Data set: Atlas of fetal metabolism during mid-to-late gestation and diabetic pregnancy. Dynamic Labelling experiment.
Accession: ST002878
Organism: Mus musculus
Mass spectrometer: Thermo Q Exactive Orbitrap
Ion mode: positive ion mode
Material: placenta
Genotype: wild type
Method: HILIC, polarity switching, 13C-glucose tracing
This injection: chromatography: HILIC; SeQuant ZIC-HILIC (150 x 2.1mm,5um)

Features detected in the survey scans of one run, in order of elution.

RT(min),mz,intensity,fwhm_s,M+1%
3.04,139.050,5.3e4,23,-
3.04,279.133,1.7e4,35,-
3.04,348.325,1.4e4,23,-
3.04,128.107,1.1e4,93,-
3.04,280.154,8.5e3,19,-
3.04,290.159,7.1e3,23,-
3.04,235.169,5.9e3,48,-
3.10,142.086,1.2e5,23,8
3.10,150.055,1.1e5,16,-
3.10,204.032,1.0e5,19,-
3.10,206.117,2.6e4,23,-
3.10,128.071,1.6e4,132,-
3.10,231.134,1.2e4,78,-
3.10,139.075,1.1e4,83,-
3.10,304.899,1.1e4,100,-
3.10,99.044,1.0e4,23,-
3.10,251.106,1.0e4,23,-
3.10,122.060,8.9e3,71,-
3.10,302.110,8.9e3,23,-
3.10,167.081,6.2e3,19,-
3.10,153.127,5.0e3,26,-
3.10,138.066,4.8e3,29,-
3.15,113.035,6.2e4,26,-
3.15,154.061,5.9e4,19,-
3.15,114.128,3.5e4,26,-
3.15,269.160,3.4e4,29,-
3.15,204.086,2.5e4,71,-
3.15,280.129,2.0e4,32,-
3.15,297.144,1.8e4,35,-
3.15,286.103,1.3e4,19,-
3.15,248.128,1.1e4,16,-
3.15,219.079,8.9e3,19,-
3.20,206.081,2.1e4,16,-
3.20,113.071,1.7e4,32,-
3.20,169.061,1.6e4,29,-
3.20,288.180,1.6e4,32,-
3.20,232.166,1.4e4,19,-
3.20,170.081,1.4e4,42,-
3.20,238.107,1.3e4,35,-
3.20,117.055,1.1e4,13,-
3.20,305.085,1.0e4,16,-
3.20,254.101,8.2e3,19,-
3.20,282.142,8.0e3,29,-
3.20,430.220,7.7e3,23,-
3.20,209.060,5.4e3,32,-
3.26,180.088,2.9e4,22,-
3.26,283.103,2.9e4,22,-
3.26,239.102,2.6e4,19,-
3.26,241.115,2.0e4,26,-
3.26,377.144,1.5e4,26,-
3.26,235.075,9.2e3,61,-
3.26,201.123,8.4e3,58,-
3.26,212.076,8.0e3,16,-
3.26,224.091,6.6e3,19,-
3.26,462.147,6.2e3,19,-
3.31,260.160,7.0e4,35,-
3.31,312.129,3.5e4,22,-
3.31,113.109,2.3e4,45,-
3.31,319.164,1.6e4,26,-
3.31,226.081,1.6e4,26,-
3.31,134.081,1.1e4,29,-
3.31,156.138,7.7e3,61,-
3.31,394.045,7.5e3,71,-
3.31,318.938,6.1e3,16,-
3.31,277.117,6.1e3,22,-
3.31,71.049,5.1e3,29,-
3.36,134.060,9.3e4,13,-
3.36,137.046,9.0e4,32,-
3.36,112.109,4.6e4,77,-
3.36,160.133,4.4e4,39,-
3.36,173.081,2.6e4,48,-
3.36,253.093,2.6e4,19,-
3.36,310.164,2.4e4,32,-
3.36,450.289,2.0e4,48,45
3.36,257.980,2.0e4,13,-
3.36,292.035,1.4e4,51,-
3.36,227.102,1.3e4,106,-
3.36,346.221,1.3e4,52,-
3.36,160.042,1.2e4,48,-
3.36,276.134,9.9e3,26,-
3.36,245.113,8.6e3,16,-
3.36,151.086,7.0e3,26,-
3.36,223.107,6.7e3,19,-
3.36,240.170,6.0e3,42,-
3.36,203.102,4.6e3,29,-
3.42,294.144,2.7e4,42,-
3.42,215.139,2.3e4,74,-
3.42,243.133,1.4e4,39,-
3.42,178.053,1.4e4,42,-
3.42,110.097,1.2e4,135,-
3.42,211.144,8.3e3,29,-
3.42,79.024,8.2e3,35,-
3.42,272.160,6.8e3,22,-
3.42,138.091,6.8e3,61,-
3.42,199.107,6.0e3,16,-
3.42,294.032,5.6e3,22,-
3.42,186.185,5.1e3,38,-
3.47,479.191,5.3e4,22,23
3.47,269.100,2.9e4,22,-
3.47,150.112,1.6e4,16,-
3.47,182.084,1.2e4,119,-
3.47,224.073,1.2e4,19,-
3.47,113.119,9.3e3,39,-
3.47,322.909,8.1e3,26,-
3.47,115.075,7.7e3,61,-
3.47,212.164,7.0e3,38,-
3.52,256.117,9.3e4,29,16
3.52,180.102,2.9e4,26,-
3.52,372.077,2.8e4,22,-
3.52,74.061,2.7e4,16,-
3.52,302.159,2.4e4,29,-
3.52,174.022,2.3e4,26,-
3.52,213.030,2.0e4,22,-
3.52,246.114,1.6e4,29,-
3.52,176.037,1.4e4,35,-
3.52,208.097,1.2e4,45,-
3.52,116.107,1.2e4,26,-
3.52,268.126,1.2e4,19,-
3.52,320.294,1.1e4,32,-
3.52,268.118,9.9e3,13,-
3.52,235.012,8.9e3,16,-
3.52,336.179,7.8e3,32,-
3.52,116.034,6.5e3,16,-
3.52,252.144,6.3e3,45,-
3.52,204.123,6.1e3,29,-
3.52,169.122,4.9e3,32,-
3.58,202.107,9.7e4,26,13
3.58,274.164,5.3e4,32,14
3.58,184.097,4.4e4,29,-
3.58,257.113,2.3e4,26,-
3.58,324.091,2.2e4,26,-
3.58,124.039,1.8e4,22,-
3.58,112.076,1.7e4,38,-
3.58,339.344,1.4e4,129,-
3.58,217.081,1.3e4,48,-
3.58,203.091,1.1e4,26,-
3.58,265.121,8.9e3,32,-
3.58,239.063,8.8e3,29,-
3.58,173.038,8.4e3,45,-
3.58,211.169,8.0e3,48,-
3.58,88.040,7.2e3,64,-
3.58,113.054,7.2e3,13,-
3.58,242.113,7.2e3,16,-
3.58,371.080,5.8e3,13,-
3.58,327.077,5.6e3,42,-
3.63,258.108,1.8e4,26,-
3.63,258.073,1.4e4,23,-
3.63,220.109,1.2e4,16,-
3.63,211.105,1.1e4,55,-
3.63,314.091,8.1e3,16,-
3.63,243.083,7.2e3,22,-
3.63,204.044,7.1e3,19,-
3.63,212.128,6.9e3,23,-
3.63,221.115,6.7e3,29,-
3.68,139.050,1.3e5,19,7
3.68,90.055,6.4e4,22,-
3.68,182.056,5.1e4,22,-
3.68,186.076,2.8e4,32,-
3.68,162.998,2.0e4,19,-
3.68,182.048,1.4e4,54,-
3.68,143.118,1.3e4,26,-
3.68,237.090,1.2e4,13,-
3.68,197.128,1.1e4,45,-
3.68,305.124,8.5e3,23,-
3.68,446.069,8.4e3,13,-
3.68,244.133,7.6e3,42,-
3.68,297.159,6.3e3,48,-
3.74,126.066,1.1e5,26,6
3.74,302.304,5.8e4,16,-
3.74,245.149,3.1e4,83,-
3.74,175.107,2.9e4,26,-
3.74,171.076,2.5e4,32,-
3.74,245.095,2.4e4,19,-
3.74,113.109,2.3e4,55,-
3.74,271.092,2.3e4,19,-
3.74,234.185,1.6e4,129,-
3.74,244.111,1.2e4,26,-
3.74,139.042,1.2e4,16,-
3.74,137.059,1.1e4,13,-
3.74,234.982,8.6e3,13,-
3.74,112.120,6.5e3,61,-
3.79,141.065,6.5e4,10,-
3.79,115.087,6.2e4,9,-
3.79,258.169,4.6e4,13,-
3.79,192.102,2.8e4,32,-
3.79,91.055,2.7e4,77,-
3.79,192.086,2.4e4,32,-
3.79,100.112,2.3e4,22,-
3.79,148.060,1.9e4,41,-
3.79,176.092,1.7e4,45,-
3.79,245.058,1.4e4,19,-
3.79,316.068,9.8e3,122,-
3.79,226.068,8.5e3,26,-
3.79,112.125,7.2e3,32,-
3.79,538.011,5.2e3,16,-
3.79,159.076,5.0e3,16,-
3.84,126.022,4.5e4,16,-
3.84,146.117,4.4e4,29,-
3.84,230.138,4.3e4,29,-
3.84,211.996,3.7e4,19,-
3.84,152.056,3.5e4,22,-
3.84,423.083,2.0e4,16,-
3.84,168.032,1.7e4,16,-
3.84,278.116,1.2e4,38,-
3.84,112.119,9.0e3,93,-
3.84,173.092,8.8e3,80,-
3.89,103.054,9.6e4,13,-
3.89,328.138,5.8e4,28,-
3.89,115.063,4.3e4,16,-
3.89,111.056,3.1e4,149,-
3.89,146.081,2.7e4,32,-
3.89,325.153,2.6e4,16,-
3.89,190.014,2.4e4,19,-
3.89,200.237,2.1e4,19,-
3.89,218.129,2.0e4,16,-
3.89,115.123,1.9e4,68,-
3.89,200.091,1.6e4,32,-
3.89,158.096,1.0e4,35,-
3.95,255.144,8.2e4,32,-
3.95,192.069,5.0e4,16,-
3.95,112.108,4.6e4,106,-
3.95,181.052,3.7e4,22,-
3.95,159.065,3.5e4,25,-
3.95,255.133,2.8e4,25,-
3.95,215.048,2.3e4,22,-
3.95,208.063,2.0e4,25,-
3.95,212.075,1.9e4,32,-
3.95,163.042,1.8e4,19,-
3.95,350.120,1.8e4,25,-
3.95,156.065,1.7e4,28,-
3.95,170.092,1.1e4,22,-
3.95,141.069,9.6e3,22,-
3.95,163.075,9.2e3,86,-
3.95,136.048,8.2e3,13,-
3.95,144.993,7.8e3,25,-
3.95,136.087,7.7e3,29,-
3.95,167.069,7.1e3,28,-
4.00,229.154,9.4e4,25,-
4.00,144.065,8.3e4,32,-
4.00,132.065,7.5e4,48,-
4.00,159.114,6.5e4,22,-
4.00,205.118,4.2e4,29,-
4.00,237.086,3.4e4,16,-
4.00,150.027,2.0e4,132,-
4.00,140.107,1.8e4,35,-
4.00,222.148,1.5e4,22,-
4.00,434.038,1.4e4,129,-
4.00,286.121,1.4e4,29,-
4.00,201.087,1.3e4,22,-
4.00,151.112,1.1e4,41,-
4.00,354.209,1.0e4,35,-
4.00,153.127,9.9e3,35,-
4.00,218.102,9.1e3,19,-
4.00,100.040,9.0e3,42,-
4.06,131.049,1.3e5,16,-
4.06,158.112,1.3e5,22,-
4.06,138.055,1.2e5,19,-
4.06,190.086,8.3e4,16,-
4.06,212.086,6.2e4,38,-
4.06,212.105,6.2e4,67,-
4.06,107.049,5.8e4,16,-
4.06,158.109,5.6e4,22,-
4.06,313.143,5.3e4,161,-
4.06,158.126,4.2e4,22,-
4.06,180.032,4.1e4,19,-
4.06,276.143,3.7e4,22,-
4.06,631.802,3.0e4,16,-
4.06,158.128,2.5e4,16,-
4.06,208.117,2.4e4,19,-
4.06,437.169,2.4e4,16,-
4.06,214.064,1.9e4,22,-
4.06,248.064,1.8e4,16,-
4.06,315.227,1.8e4,16,-
4.06,548.294,1.8e4,19,-
4.06,102.047,1.7e4,16,-
4.06,371.023,1.6e4,126,-
4.06,283.274,1.5e4,16,-
4.06,208.071,1.4e4,16,-
4.06,105.070,1.4e4,22,-
4.06,153.102,1.2e4,51,-
4.06,119.073,1.2e4,16,-
4.06,102.128,1.1e4,125,-
4.06,121.065,1.0e4,13,-
4.06,101.060,9.3e3,90,-
4.06,289.040,9.1e3,16,-
4.06,415.210,8.2e3,35,-
4.06,239.148,7.5e3,87,-
4.06,332.184,7.3e3,87,-
4.11,210.050,1.0e5,16,-
4.11,298.114,9.4e4,19,-
4.11,120.076,8.1e4,16,-
4.11,212.084,7.4e4,51,-
4.11,166.078,6.9e4,19,-
4.11,120.085,6.7e4,16,-
4.11,120.085,5.5e4,13,-
4.11,289.175,5.4e4,29,-
4.11,213.094,5.1e4,100,-
4.11,167.083,3.5e4,16,-
4.11,121.078,3.3e4,16,-
4.11,113.035,2.3e4,22,-
4.11,244.063,2.1e4,16,-
4.11,148.076,1.7e4,16,-
4.11,301.138,1.4e4,13,-
4.11,280.096,1.4e4,126,-
4.11,401.246,1.4e4,54,-
4.11,130.123,1.1e4,135,-
4.11,232.117,1.1e4,32,-
4.11,536.164,9.8e3,48,-
4.11,168.102,7.4e3,54,-
4.11,110.105,7.1e3,80,-
4.16,88.076,1.3e5,58,-
4.16,95.061,1.2e5,36,-
4.16,138.049,1.1e5,19,-
4.16,246.144,8.3e4,29,-
4.16,211.101,5.6e4,26,-
4.16,277.199,4.3e4,148,-
4.16,316.136,3.9e4,22,-
4.16,91.055,3.2e4,39,-
4.16,256.088,3.2e4,19,-
4.16,272.258,1.8e4,16,-
4.16,227.139,1.5e4,42,-
4.16,189.073,1.3e4,19,-
4.16,219.174,1.2e4,129,-
4.16,352.123,1.2e4,13,-
4.16,237.195,9.8e3,122,-
4.16,288.143,9.3e3,48,-
4.16,205.064,9.1e3,16,-
4.16,327.007,9.0e3,96,-
4.16,169.086,8.5e3,83,-
4.21,302.124,8.0e4,13,-
4.21,139.098,4.3e4,13,-
4.21,374.105,1.7e4,13,-
4.21,246.133,1.6e4,32,-
4.21,413.123,1.0e4,22,-
4.27,117.066,1.3e4,129,-
4.27,135.101,1.1e4,90,-
4.27,334.112,1.1e4,16,-
4.27,135.117,9.4e3,41,-
4.32,330.059,7.5e4,20,-
4.32,362.085,5.9e4,23,-
4.32,240.108,5.5e4,17,-
4.32,129.102,4.6e4,13,-
4.32,110.035,3.9e4,17,-
4.32,187.107,3.5e4,39,-
4.32,146.026,3.0e4,13,-
4.32,164.037,2.7e4,16,-
4.32,229.118,2.5e4,29,-
4.32,307.151,2.2e4,13,-
4.32,228.134,1.9e4,19,-
4.32,122.081,1.6e4,42,-
4.32,108.081,9.7e3,100,-
4.38,95.086,1.1e5,13,-
4.38,175.001,1.0e5,20,-
4.38,295.065,8.4e4,13,-
4.38,152.047,5.8e4,33,-
4.38,206.102,4.4e4,23,-
4.38,148.097,3.2e4,17,-
4.38,405.198,3.0e4,26,-
4.38,320.206,2.4e4,20,-
4.38,154.044,1.9e4,29,-
4.38,369.022,1.5e4,139,-
4.38,113.118,1.2e4,26,-
4.43,84.081,6.0e4,13,-
4.43,217.068,4.8e4,20,-
4.43,321.042,3.7e4,26,-
4.43,239.102,2.4e4,13,-
4.43,139.112,1.5e4,39,-
4.49,144.111,7.6e4,17,-
4.49,158.081,6.4e4,20,-
4.49,514.310,4.9e4,17,-
4.49,140.071,2.7e4,13,-
4.54,136.076,9.4e4,17,-
4.54,231.073,9.2e4,13,-
4.54,95.086,8.7e4,19,-
4.54,146.060,7.0e4,13,-
4.54,94.065,4.2e4,13,-
4.54,83.061,3.9e4,39,-
4.54,176.066,3.6e4,20,-
4.60,102.055,4.5e4,20,-
4.60,213.123,3.6e4,33,-
4.65,206.039,9.8e4,13,-
4.70,100.111,1.1e5,19,-
4.70,204.155,1.1e5,13,-
4.70,102.091,9.6e4,16,-
4.80,81.017,1.2e5,48,-
4.91,365.227,1.1e5,13,-
5.02,102.055,1.0e5,16,-
5.02,152.054,9.1e4,10,-
5.07,249.060,1.1e5,10,-
5.07,88.076,9.1e4,16,-
5.07,170.060,8.3e4,13,-
5.12,241.154,8.2e4,69,-
5.12,130.159,7.5e4,17,-
5.12,126.066,7.2e4,10,-
5.12,187.107,5.9e4,13,-
5.12,174.112,5.4e4,17,-
5.12,258.108,3.9e4,10,-
5.12,280.263,2.4e4,59,-
5.18,239.138,9.2e4,75,-
5.18,275.159,8.7e4,17,-
